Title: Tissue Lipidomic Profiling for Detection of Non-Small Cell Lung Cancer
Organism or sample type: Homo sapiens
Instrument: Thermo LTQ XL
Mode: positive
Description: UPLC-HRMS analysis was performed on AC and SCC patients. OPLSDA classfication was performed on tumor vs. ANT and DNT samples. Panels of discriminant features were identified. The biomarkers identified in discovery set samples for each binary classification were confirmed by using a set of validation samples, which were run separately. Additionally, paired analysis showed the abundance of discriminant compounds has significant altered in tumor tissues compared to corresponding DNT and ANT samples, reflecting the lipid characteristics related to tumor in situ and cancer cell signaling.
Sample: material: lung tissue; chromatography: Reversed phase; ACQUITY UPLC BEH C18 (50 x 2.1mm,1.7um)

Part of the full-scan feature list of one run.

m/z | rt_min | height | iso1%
200.041 | 0.62 | 1.2e6 | -
449.348 | 0.62 | 1.2e6 | -
209.154 | 0.62 | 1.1e6 | -
163.112 | 0.62 | 1.1e6 | -
347.183 | 0.62 | 1.1e6 | -
193.122 | 0.62 | 1.0e6 | -
207.138 | 0.62 | 8.4e5 | -
281.138 | 0.64 | 8.6e6 | 18
135.080 | 0.64 | 5.6e6 | -
344.279 | 0.64 | 4.0e6 | -
616.421 | 0.64 | 3.4e6 | -
368.279 | 0.64 | 2.6e6 | -
577.509 | 0.64 | 2.5e6 | -
310.237 | 0.64 | 2.4e6 | -
200.237 | 0.64 | 2.4e6 | -
605.500 | 0.64 | 1.9e6 | -
494.404 | 0.64 | 1.8e6 | -
276.232 | 0.64 | 1.8e6 | -
446.094 | 0.64 | 1.7e6 | -
202.216 | 0.64 | 1.3e6 | -
317.209 | 0.64 | 1.2e6 | -
158.154 | 0.64 | 1.2e6 | -
291.195 | 0.64 | 1.1e6 | -
217.166 | 0.64 | 1.1e6 | -
482.368 | 0.64 | 1.1e6 | -
212.237 | 0.64 | 8.7e5 | -
316.284 | 0.68 | 6.8e6 | 22
555.526 | 0.68 | 5.8e6 | 48
256.263 | 0.68 | 5.6e6 | -
274.294 | 0.68 | 5.4e6 | -
274.396 | 0.68 | 4.3e6 | -
130.086 | 0.68 | 4.3e6 | -
397.201 | 0.68 | 3.2e6 | 29
244.263 | 0.68 | 3.0e6 | -
688.478 | 0.68 | 2.8e6 | -
134.063 | 0.68 | 2.7e6 | -
292.227 | 0.68 | 2.6e6 | -
333.203 | 0.68 | 1.9e6 | -
534.283 | 0.68 | 1.7e6 | -
274.154 | 0.68 | 1.7e6 | -
116.053 | 0.68 | 1.7e6 | -
206.055 | 0.68 | 1.5e6 | -
260.259 | 0.68 | 1.5e6 | -
193.159 | 0.68 | 1.4e6 | -
554.530 | 0.68 | 1.4e6 | -
134.045 | 0.68 | 1.4e6 | -
593.482 | 0.68 | 1.3e6 | -
516.272 | 0.68 | 1.1e6 | -
277.180 | 0.68 | 1.1e6 | -
401.266 | 0.68 | 1.1e6 | -
301.215 | 0.68 | 9.0e5 | -
186.222 | 0.71 | 8.2e6 | 15
147.113 | 0.71 | 6.6e6 | -
288.289 | 0.71 | 5.7e6 | -
412.339 | 0.71 | 5.6e6 | 32
332.198 | 0.71 | 4.9e6 | -
385.270 | 0.71 | 4.2e6 | -
352.225 | 0.71 | 3.9e6 | -
316.224 | 0.71 | 3.6e6 | -
274.298 | 0.71 | 2.6e6 | -
314.269 | 0.71 | 2.1e6 | -
293.211 | 0.71 | 2.0e6 | -
388.305 | 0.71 | 1.9e6 | -
336.212 | 0.71 | 1.7e6 | -
343.295 | 0.71 | 1.5e6 | -
525.246 | 0.71 | 1.4e6 | -
274.245 | 0.71 | 1.3e6 | -
211.144 | 0.71 | 1.2e6 | -
151.112 | 0.71 | 1.2e6 | -
421.316 | 0.71 | 1.1e6 | -
158.117 | 0.71 | 9.2e5 | -
368.314 | 0.73 | 5.8e6 | 27
414.321 | 0.73 | 3.5e6 | 30
434.384 | 0.73 | 2.6e6 | -
384.288 | 0.73 | 2.2e6 | -
474.285 | 0.73 | 2.1e6 | -
126.103 | 0.73 | 2.0e6 | -
428.313 | 0.73 | 1.9e6 | -
307.248 | 0.73 | 1.8e6 | -
604.366 | 0.73 | 1.7e6 | -
456.366 | 0.73 | 1.7e6 | -
267.195 | 0.73 | 1.1e6 | -
597.339 | 0.75 | 5.8e6 | 44
396.311 | 0.75 | 5.6e6 | 33
440.337 | 0.75 | 5.0e6 | 30
500.277 | 0.75 | 3.5e6 | -
295.202 | 0.75 | 3.3e6 | -
621.303 | 0.75 | 2.8e6 | -
641.366 | 0.75 | 2.6e6 | 52
341.243 | 0.75 | 1.9e6 | -
504.317 | 0.75 | 1.6e6 | -
546.282 | 0.75 | 1.5e6 | -
465.344 | 0.75 | 1.5e6 | -
186.149 | 0.75 | 1.4e6 | -
664.461 | 0.75 | 1.3e6 | -
501.299 | 0.75 | 1.3e6 | -
461.287 | 0.75 | 1.1e6 | -
270.315 | 0.75 | 1.1e6 | -
485.303 | 0.75 | 1.1e6 | -
303.299 | 0.75 | 7.7e5 | -
